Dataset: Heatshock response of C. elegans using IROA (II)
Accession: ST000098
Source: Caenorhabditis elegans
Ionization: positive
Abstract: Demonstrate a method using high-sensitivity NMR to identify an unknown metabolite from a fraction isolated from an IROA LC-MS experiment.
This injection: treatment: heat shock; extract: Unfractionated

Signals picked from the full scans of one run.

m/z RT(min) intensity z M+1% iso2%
470.3702 5.86 1.5e7 1 25 5
111.0392 5.86 4.0e6 - - -
246.1489 5.86 2.4e6 2 28 -
143.1068 5.86 2.2e6 1 10 -
254.1350 5.86 2.1e6 2 23 -
491.2994 5.86 1.0e7 1 27 -
90.0550 5.87 4.1e6 - - -
509.1887 5.87 2.5e6 - - -
507.1819 5.87 2.1e6 - - -
492.1313 5.88 3.9e6 - - -
493.1346 5.88 3.5e6 1 40 13
508.1852 5.88 3.1e6 - - -
181.1392 5.89 2.1e6 - - -
228.1595 5.90 2.5e6 1 15 -
210.1490 5.90 1.6e6 - - -
268.1310 5.91 1.7e6 - - -
212.1645 5.91 1.3e7 1 13 -
252.1570 5.91 1.0e7 1 12 -
194.1541 5.92 1.8e6 1 15 -
155.1067 5.93 4.8e6 1 10 -
239.1754 5.93 2.7e6 - - -
243.1889 5.93 2.2e6 1 10 -
173.1367 5.93 1.6e6 - - -
192.1020 5.93 7.5e6 1 10 -
89.5067 5.93 3.9e6 - - -
81.5205 5.93 3.5e6 - - -
153.1887 5.94 5.6e6 - - -
206.1541 5.94 1.2e7 1 14 -
322.1850 5.95 2.1e6 - - -
652.4119 5.95 1.8e6 1 34 -
172.1333 5.95 1.7e7 - - -
146.1653 5.95 7.1e6 - - -
152.1854 5.95 2.6e6 - - -
147.1686 5.95 2.5e6 - - -
109.1239 5.95 1.7e6 - - -
194.1153 5.96 6.5e6 1 10 -
141.0911 6.02 2.3e6 1 9 -
95.0856 6.02 1.9e6 - - -
394.1691 6.03 2.1e6 1 34 -
393.1656 6.03 2.6e6 - - -
583.1962 6.04 6.9e6 1 45 16
602.2601 6.04 1.8e6 - - -
291.6000 6.04 1.9e7 1 32 2
291.0983 6.04 1.4e7 - - -
292.1016 6.04 1.2e7 2 48 -
303.6402 6.04 1.2e7 2 54 -
303.1385 6.04 1.2e7 - - -
582.1929 6.04 1.1e7 - - -
302.6369 6.04 8.4e6 - - -
581.1896 6.04 7.9e6 - - -
606.2733 6.04 6.7e6 1 52 4
605.2700 6.04 6.4e6 - - -
302.1352 6.04 5.0e6 - - -
604.2667 6.04 4.5e6 - - -
301.6335 6.04 3.2e6 - - -
175.1194 6.04 3.0e6 - - -
603.2633 6.04 2.7e6 - - -
462.1523 6.04 2.2e6 - - -
301.1321 6.04 2.1e6 - - -
463.1557 6.04 1.9e6 - - -
300.6302 6.04 1.6e6 - - -
89.5067 6.05 3.7e6 - - -
357.2356 6.05 3.1e6 2 35 -
126.0646 6.09 1.6e7 - - -
139.0584 6.09 1.1e7 1 19 3
144.0752 6.09 8.8e6 - - -
122.0511 6.09 4.1e6 - - -
81.5205 6.09 3.7e6 - - -
125.0613 6.09 2.9e6 - - -
143.0719 6.09 1.7e6 - - -
89.5067 6.10 4.2e6 - - -
148.0605 6.10 2.5e6 - - -
118.0863 6.10 1.3e7 - - -
123.1031 6.11 3.4e6 - - -
199.1328 6.11 2.2e6 - - -
122.0997 6.11 1.8e6 - - -
181.1224 6.11 2.1e6 1 11 -
214.1438 6.14 4.4e6 1 10 -
236.1257 6.14 2.3e6 1 11 -
379.2490 6.14 2.2e6 2 37 -
111.0805 6.14 2.0e6 - - -
292.6079 6.19 2.2e6 1 28 -
137.1326 6.19 1.9e6 - - -
251.1853 6.21 1.2e7 1 13 -
273.1672 6.21 5.9e6 1 12 -
182.1905 6.22 3.5e6 1 12 -
171.1017 6.22 2.1e6 - - -
110.5218 6.23 2.6e6 - - -
110.5218 6.26 2.2e6 - - -
210.1490 6.29 1.7e6 - - -
113.0598 6.29 1.8e6 - - -
207.1592 6.30 4.5e6 - - -
110.5218 6.30 2.3e6 - - -
128.1072 6.32 2.4e6 - - -
125.0962 6.32 1.8e6 1 12 -
227.1642 6.33 1.7e6 1 13 -
285.1308 6.34 9.0e6 1 11 -
245.1384 6.34 6.8e6 1 14 -
184.1333 6.34 3.3e6 1 12 -
280.1755 6.34 2.3e6 1 11 -
